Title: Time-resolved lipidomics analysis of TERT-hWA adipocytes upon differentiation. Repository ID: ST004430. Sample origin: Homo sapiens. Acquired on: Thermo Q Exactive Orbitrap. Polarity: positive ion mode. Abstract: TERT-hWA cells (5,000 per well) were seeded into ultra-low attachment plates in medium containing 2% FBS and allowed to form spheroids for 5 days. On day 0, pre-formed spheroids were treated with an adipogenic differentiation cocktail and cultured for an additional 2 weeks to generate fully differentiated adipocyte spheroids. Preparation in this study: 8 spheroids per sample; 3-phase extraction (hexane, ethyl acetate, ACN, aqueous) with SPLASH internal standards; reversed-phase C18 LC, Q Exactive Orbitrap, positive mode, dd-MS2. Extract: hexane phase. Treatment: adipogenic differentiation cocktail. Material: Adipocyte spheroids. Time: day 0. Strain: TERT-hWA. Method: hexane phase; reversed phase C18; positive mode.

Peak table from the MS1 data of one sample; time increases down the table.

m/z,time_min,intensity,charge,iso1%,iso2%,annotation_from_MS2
588.5330,12.87,2.6e5,1,39,-,
563.4443,13.00,1.5e6,1,36,8,
586.5203,13.00,5.9e5,1,34,-,
579.4184,13.00,2.8e5,1,44,-,
533.4585,13.00,2.3e5,-,-,-,
558.4883,13.04,1.8e6,1,41,9,
369.3519,13.09,1.1e6,1,29,-,
548.5048,13.13,2.7e8,1,38,8,C35H66NO3+
576.5354,13.13,2.8e7,1,42,8,
569.4335,13.13,1.6e7,1,37,9,
553.4593,13.13,1.1e7,1,39,9,
475.4153,13.13,9.6e6,1,33,6,
531.4783,13.13,4.2e6,1,44,8,
419.3524,13.13,2.2e6,1,25,-,
562.5200,13.13,1.5e6,1,38,9,
703.4724,13.13,1.1e6,1,51,13,
492.4415,13.13,7.1e5,1,42,-,C31H58NO3+
590.5521,13.13,4.6e5,1,40,-,
535.4744,13.13,3.5e5,1,36,-,
1078.9757,13.13,2.4e5,1,71,-,
407.2948,13.18,8.4e5,1,28,-,
804.5923,13.18,5.2e5,1,52,-,
647.4104,13.18,3.1e5,1,51,-,
776.5617,13.18,2.6e5,-,-,-,
359.2408,13.18,2.5e5,-,-,-,
758.2225,13.27,7.5e6,1,73,58,
599.4650,13.36,2.5e5,-,-,-,
734.4790,13.40,6.2e5,1,49,-,
762.5103,13.40,4.4e5,1,46,-,
565.5677,13.49,6.8e6,1,41,8,
587.5494,13.49,3.9e6,1,40,8,
610.6256,13.49,2.0e6,1,44,9,
643.5281,13.49,4.2e5,1,44,-,
666.6883,13.49,3.9e5,1,47,-,
638.5728,13.49,3.1e5,1,41,-,C39H76NO5+
603.5231,13.49,2.9e5,1,42,-,
667.5282,13.58,2.5e5,1,47,-,
617.5125,13.63,3.8e5,1,41,-,
529.4628,13.67,6.6e5,1,35,-,
591.4970,13.76,2.4e5,1,40,-,
698.2561,13.85,7.3e6,1,68,51,
374.0636,13.89,2.5e5,-,-,-,
538.3819,14.11,3.1e5,1,53,-,
832.2417,14.39,3.6e6,1,83,66,
647.4598,14.43,2.5e7,1,47,11,
429.2410,14.43,7.7e5,1,26,6,
701.4102,14.43,2.8e5,1,45,-,
351.0998,14.47,2.9e5,1,21,-,
780.5938,14.52,1.3e6,1,61,16,
785.5488,14.52,9.5e5,1,56,20,
808.6250,14.52,7.4e5,1,60,17,
801.5230,14.52,7.1e5,1,60,23,
868.5890,14.70,8.1e5,1,64,21,
873.5442,14.70,5.1e5,1,64,18,
778.5783,14.78,5.4e6,1,59,-,
783.5334,14.78,2.4e6,1,57,-,
806.6093,14.78,2.1e6,1,60,-,
799.5074,14.78,1.3e6,1,60,-,
761.5518,14.78,3.6e5,1,56,20,
772.2751,15.01,3.0e6,1,70,57,
593.5991,15.05,1.4e6,1,44,9,
615.5810,15.05,8.3e5,1,40,11,
638.6572,15.05,3.9e5,1,46,-,
670.6121,15.28,6.6e5,1,47,11,
648.6302,15.28,4.4e5,1,48,-,Cer 42:2;O2; C42H81NO3 [M+H]+
906.2610,15.36,1.9e6,1,87,74,
572.5053,15.41,2.6e5,1,40,-,
644.5964,15.72,6.2e5,1,44,-,
622.6146,15.72,4.5e5,1,40,-,Cer 40:1;O2; C40H79NO3 [M+H]+
798.6257,15.90,6.6e5,1,55,18,
803.5804,15.90,4.4e5,1,56,-,
751.6248,15.95,3.3e6,1,56,14,
773.6065,15.95,1.9e6,1,53,15,
796.6825,15.95,1.1e6,1,52,17,
733.6139,15.95,5.2e5,1,54,-,
846.2939,16.04,5.9e5,1,84,74,
799.5075,16.04,4.3e5,1,56,21,
778.5780,16.08,4.1e5,1,58,-,
783.5335,16.08,3.8e5,1,52,16,
980.2799,16.31,1.4e6,1,95,83,
529.4628,16.44,6.2e5,1,40,-,
669.5442,16.44,4.7e5,1,44,-,
664.5888,16.44,2.6e5,1,42,-,
672.6278,16.97,1.3e6,1,46,13,
650.6459,16.97,9.9e5,1,45,11,Cer 42:1;O2; C42H83NO3 [M+H]+
836.6564,17.10,5.1e5,1,63,21,
1054.2984,17.15,1.3e6,1,100,100,
954.6979,17.19,3.9e6,1,69,25,
940.6822,17.19,4.1e5,1,68,30,
1010.7609,17.19,3.3e5,1,76,-,
982.7300,17.19,2.4e5,-,-,-,
926.6671,17.24,1.3e7,1,69,24,
931.6222,17.24,7.6e6,1,69,25,
947.5959,17.24,4.0e6,1,71,29,
393.2991,17.59,3.0e5,-,-,-,
982.7305,17.64,3.0e5,1,77,26,
880.7192,17.68,2.3e5,1,60,-,
1128.3184,17.90,1.0e6,-,-,-,
1129.3191,17.95,1.2e6,1,94,68,
982.7302,18.43,7.9e5,1,78,28,
982.7302,18.92,5.0e5,1,67,29,
1072.7411,19.14,2.4e6,1,82,32,
1077.6961,19.14,7.4e5,1,75,34,
1100.7715,19.14,3.9e5,1,76,32,
1093.6702,19.14,3.3e5,1,79,39,
731.5985,19.18,5.3e5,1,54,-,
255.0591,19.23,3.3e5,-,-,-,
1128.8042,19.27,3.1e5,1,76,-,
1130.8191,19.41,9.8e5,1,82,31,
872.7716,19.85,2.8e5,1,57,24,
922.7877,19.98,2.6e5,1,52,-,
950.8185,20.25,4.1e5,1,63,-,TG 58:7; C61H104O6 [M+NH4]+
955.7737,20.25,2.9e5,1,60,-,
929.7583,20.33,5.1e5,1,61,-,C59H102NaO6+
924.8029,20.38,6.6e5,1,69,-,TG 56:6; C59H102O6 [M+NH4]+
905.7574,20.56,5.2e5,1,53,19,
898.7878,20.56,3.3e5,1,69,-,
900.8018,20.60,1.1e6,1,57,23,
829.7991,20.69,1.0e8,1,56,17,
834.7537,20.69,2.4e7,1,55,16,
857.8294,20.69,5.1e6,1,58,18,
913.8921,20.69,1.1e6,1,64,20,
570.5475,20.69,8.5e5,1,38,-,
848.7703,20.69,8.1e5,1,62,19,TG 50:2; C53H98O6 [M+NH4]+
902.7419,20.69,6.8e5,1,63,19,
885.8605,20.69,4.6e5,1,66,-,
856.8236,20.69,3.4e5,-,-,-,
945.8818,20.69,2.9e5,1,59,-,
523.4726,20.69,2.4e5,-,-,-,
828.7927,20.73,6.3e6,-,-,-,
850.7276,20.73,4.3e6,1,56,21,
874.7857,20.73,1.8e6,1,58,19,
833.7476,20.73,1.5e6,-,-,-,
843.8132,20.73,6.6e5,1,62,18,
899.8767,20.73,5.8e5,1,66,23,
829.7332,20.73,3.8e5,1,61,-,
871.8465,20.73,3.7e5,1,66,-,
849.7213,20.73,2.8e5,-,-,-,
822.7549,20.78,4.2e5,1,51,-,TG 48:1; C51H96O6 [M+NH4]+
879.7414,20.78,4.2e5,1,60,19,
730.5842,20.87,3.6e5,1,57,-,
498.9022,21.01,9.5e5,-,-,-,
796.7399,21.01,3.1e5,1,53,-,TG 46:0; C49H94O6 [M+NH4]+
862.7869,21.14,4.1e5,1,61,19,
569.4341,21.27,3.6e5,1,40,-,
952.8343,21.45,3.9e5,1,65,-,TG 58:6; C61H106O6 [M+NH4]+
702.8647,21.45,3.1e5,-,-,-,
902.8187,21.49,6.7e6,1,63,21,TG 54:3; C57H104O6 [M+NH4]+
907.7740,21.49,2.9e6,1,61,20,C57H104NaO6+
923.7478,21.49,7.3e5,1,66,25,
930.8491,21.49,3.4e5,1,64,22,
810.7552,21.54,2.4e5,1,55,-,
926.8184,21.58,4.5e5,1,74,-,TG 56:5; C59H104O6 [M+NH4]+
876.8028,21.63,4.4e6,1,61,20,TG 52:2; C55H102O6 [M+NH4]+
881.7580,21.63,2.0e6,1,60,20,C55H102O6 [M+Na]+
897.7320,21.63,5.1e5,1,58,22,
850.7871,21.85,2.7e6,1,58,17,
855.7423,21.85,1.1e6,1,61,19,
871.7163,21.85,2.8e5,1,56,-,
928.8339,21.94,3.2e5,1,59,-,TG 56:4; C59H106O6 [M+NH4]+
824.7714,22.07,6.0e5,1,59,17,
829.7290,22.07,2.7e5,1,55,-,
890.8187,22.16,4.8e5,1,66,22,TG 53:2; C56H104O6 [M+NH4]+
864.8028,22.38,4.2e5,1,63,22,TG 51:1; C54H102O6 [M+NH4]+
255.0591,22.38,3.6e5,-,-,-,
930.8493,22.38,2.9e5,1,59,-,
430.9146,22.56,1.5e6,1,7,-,
566.8898,22.56,6.4e5,-,-,-,
624.8485,22.56,3.5e5,-,-,-,
692.8359,22.56,3.0e5,-,-,-,
696.6075,22.56,2.8e5,1,48,-,
680.6340,22.60,2.3e6,1,53,12,
1026.9966,22.60,2.0e6,1,80,34,
419.3163,22.60,8.0e5,1,31,-,C26H43O4+
369.3766,22.60,5.7e5,-,-,-,
369.3329,22.60,5.2e5,1,34,-,
388.3429,22.60,3.8e5,-,-,-,
342.8692,22.60,2.5e5,-,-,-,
369.3521,22.65,9.4e7,1,30,4,
675.6787,22.65,2.0e7,1,48,12,
391.2849,22.65,1.1e7,1,26,3,
674.6724,22.65,1.3e6,-,-,-,
386.3785,22.65,8.4e5,1,26,-,
556.8610,22.65,5.2e5,-,-,-,
703.7098,22.65,3.3e5,1,47,-,
447.3477,22.65,3.2e5,1,34,-,
257.2266,22.65,3.0e5,-,-,-,
478.8447,22.65,2.9e5,-,-,-,
287.2736,22.65,2.5e5,-,-,-,
904.8337,22.69,2.9e6,1,67,23,TG 54:2; C57H106O6 [M+NH4]+
371.3162,22.69,9.3e5,1,24,-,C22H43O4+
354.2857,22.69,6.2e5,-,-,-,
634.8773,22.69,4.4e5,-,-,-,
284.9106,22.69,3.4e5,-,-,-,
909.7891,22.74,5.0e5,1,61,22,
410.8569,22.74,3.0e5,-,-,-,
878.8186,22.87,2.4e6,1,61,21,TG 52:1; C55H104O6 [M+NH4]+
883.7740,22.92,7.0e5,1,61,21,C55H104O6 [M+Na]+
852.8032,23.14,6.9e5,1,62,20,
857.7584,23.14,2.3e5,1,56,-,
906.8525,23.85,5.4e5,1,68,22,TG 54:1; C57H108O6 [M+NH4]+
880.8343,24.16,3.2e5,1,66,24,TG 52:0; C55H106O6 [M+NH4]+
464.3745,24.29,2.7e5,-,-,-,
267.1959,26.76,3.1e5,-,-,-,
549.5083,26.89,1.9e6,-,-,-,
548.5049,27.07,4.8e6,-,-,-,C35H66NO3+
283.2636,27.07,4.6e5,-,-,-,C18H35O2+
289.2741,27.07,2.6e5,-,-,-,
475.4157,27.07,2.4e5,1,38,-,
545.3403,27.12,4.3e5,-,-,-,
361.2226,27.16,4.6e5,1,18,-,Tributyl citrate; C18H32O7 [M+H]+
331.0026,27.20,8.7e5,1,13,-,
478.3902,27.25,3.9e5,-,-,-,
297.2427,27.25,3.4e5,-,-,-,
492.4422,27.25,2.7e5,1,38,-,
288.9557,27.38,4.8e5,-,-,-,
306.3008,27.42,2.7e5,-,-,-,
304.2487,27.47,7.6e5,-,-,-,
251.0472,27.47,4.5e5,-,-,-,
255.1596,27.47,3.3e5,-,-,-,C14H23O4+
279.1595,27.51,7.5e6,-,-,-,C16H23O4+
313.1438,27.51,3.4e6,-,-,-,C19H20O4 [M+H]+
284.9616,27.51,1.5e6,-,-,-,C6H12Cl3O4P [M+H]+
286.9586,27.51,1.5e6,-,-,-,
327.0785,27.51,1.3e6,1,21,-,
492.4058,27.51,6.8e5,1,34,-,C30H54NO4+
394.3534,27.51,5.5e5,-,-,-,C21H48NO5+
550.5115,27.51,3.9e5,-,-,-,
327.0085,27.56,2.9e6,1,10,95,
369.1256,27.60,7.4e5,-,-,-,C21H22O4P+
308.2800,27.60,3.5e5,1,18,-,
280.1629,27.78,1.3e6,-,-,-,
314.1472,27.78,7.2e5,-,-,-,
313.1930,27.82,5.4e5,-,-,-,
267.1724,27.82,3.8e5,-,-,-,C12H28O4P+
273.1851,27.82,3.5e5,-,-,-,
378.2493,28.00,4.0e5,-,-,-,
272.1861,28.08,2.5e5,-,-,-,
251.1857,28.13,6.8e5,-,-,-,C12H27O5+
570.4588,28.13,3.3e5,-,-,-,C29H64NO9+
275.2586,28.13,2.8e5,-,-,-,
259.1909,28.39,5.5e5,-,-,-,
330.2197,28.79,2.6e5,-,-,-,
277.1287,28.97,5.4e5,-,-,-,C12H21O7+
271.1462,29.10,4.5e5,-,-,-,
287.2221,29.28,4.4e5,-,-,-,
512.4168,29.41,3.1e5,-,-,-,C26H58NO8+
399.2299,30.42,3.0e5,-,-,-,
526.4326,30.55,4.2e5,1,34,-,C27H60NO8+
438.3798,30.95,6.0e5,-,-,-,C23H52NO6+
468.3905,31.13,3.5e5,-,-,-,
482.4061,31.26,5.5e5,-,-,-,C25H56NO7+
554.4634,31.44,3.1e5,-,-,-,
331.2029,31.48,2.6e5,-,-,-,
330.0090,31.83,2.9e5,-,-,-,
309.2042,31.83,2.5e5,-,-,-,
383.2047,32.14,6.9e5,-,-,-,C18H32NaO7+
336.1291,32.14,2.7e5,-,-,-,
348.9905,32.18,2.4e5,-,-,-,
553.4601,32.23,7.5e5,-,-,-,
413.2668,32.27,4.3e6,1,26,-,
429.2409,32.27,3.8e5,-,-,-,
569.4341,32.32,4.3e5,-,-,-,
335.1257,32.36,1.2e6,-,-,-,
393.2983,32.41,3.2e5,-,-,-,
354.8949,32.41,2.7e5,-,-,-,
301.1414,32.45,2.4e6,1,17,-,
441.2983,32.45,3.3e5,-,-,-,
340.9293,32.49,5.1e5,-,-,-,
272.9418,32.49,3.7e5,-,-,-,
408.9169,32.54,3.6e5,-,-,-,
379.9171,32.54,3.1e5,-,-,-,
420.8856,32.58,9.4e5,-,-,-,
352.8980,32.58,8.5e5,-,-,-,
488.8733,32.58,8.4e5,-,-,-,
556.8608,32.58,6.9e5,-,-,-,
624.8483,32.58,5.5e5,-,-,-,
692.8357,32.58,5.0e5,-,-,-,
760.8232,32.58,4.4e5,-,-,-,
476.9046,32.58,3.8e5,1,19,-,
447.9047,32.58,3.8e5,-,-,-,
828.8104,32.58,3.3e5,-,-,-,
326.3786,32.58,3.3e5,1,30,-,
422.8823,32.58,3.0e5,-,-,-,
515.8926,32.58,2.8e5,-,-,-,
896.7972,32.58,2.8e5,-,-,-,
490.8701,32.58,2.6e5,-,-,-,
544.8922,32.58,2.5e5,-,-,-,
583.8799,32.58,2.3e5,-,-,-,
362.9266,32.63,1.7e7,1,6,2,
430.9143,32.63,1.7e7,1,7,2,
498.9018,32.63,1.2e7,1,8,3,
566.8893,32.63,8.7e6,1,9,3,
294.9392,32.63,8.0e6,1,4,-,
634.8767,32.63,7.1e6,1,10,4,
702.8641,32.63,6.0e6,1,10,4,
770.8516,32.63,4.8e6,1,13,4,
838.8390,32.63,3.7e6,1,13,-,
906.8266,32.63,2.7e6,1,15,-,
974.8142,32.63,2.0e6,1,17,-,
736.8579,32.63,1.5e6,-,-,-,
804.8452,32.63,1.4e6,-,-,-,
1042.8018,32.63,1.4e6,1,15,-,
668.8706,32.63,1.2e6,-,-,-,
872.8327,32.63,1.1e6,-,-,-,
1110.7895,32.63,9.7e5,-,-,-,
273.1677,32.63,7.5e5,1,11,-,
940.8207,32.63,7.5e5,-,-,-,
1178.7774,32.63,5.8e5,-,-,-,
1008.8085,32.63,5.7e5,-,-,-,
299.1106,32.63,5.2e5,-,-,-,
600.8833,32.63,4.7e5,-,-,-,
255.0591,32.63,4.4e5,-,-,-,
1076.7957,32.63,4.3e5,-,-,-,
737.3596,32.63,3.7e5,-,-,-,
805.3468,32.63,3.6e5,-,-,-,
771.3533,32.63,3.6e5,-,-,-,
839.3409,32.63,3.2e5,2,151,-,
799.8312,32.63,3.1e5,-,-,-,
873.3348,32.63,3.1e5,-,-,-,
731.8437,32.63,2.9e5,-,-,-,
703.3658,32.63,2.9e5,-,-,-,
697.8503,32.63,2.6e5,-,-,-,
907.3284,32.63,2.6e5,2,158,-,
765.8378,32.63,2.5e5,-,-,-,
941.3222,32.63,2.4e5,-,-,-,
669.3724,32.63,2.4e5,-,-,-,
867.8188,32.63,2.4e5,-,-,-,
378.9006,32.67,8.6e5,-,-,-,
446.8882,32.67,8.1e5,-,-,-,
300.8957,32.67,7.3e5,-,-,-,
368.8830,32.67,6.6e5,-,-,-,
514.8760,32.67,6.3e5,-,-,-,
436.8710,32.67,6.0e5,-,-,-,
310.9130,32.67,5.0e5,-,-,-,
504.8587,32.67,4.6e5,-,-,-,
582.8634,32.67,4.3e5,-,-,-,
324.2173,32.67,4.1e5,1,18,-,
572.8466,32.67,3.8e5,-,-,-,
351.0997,32.67,3.3e5,1,26,-,
650.8510,32.67,3.1e5,-,-,-,
778.8386,32.67,3.0e5,-,-,-,
640.8341,32.67,2.7e5,-,-,-,
786.8258,32.67,2.5e5,-,-,-,
846.8263,32.67,2.5e5,-,-,-,
718.8385,32.67,2.4e5,-,-,-,
708.8210,32.67,2.4e5,-,-,-,
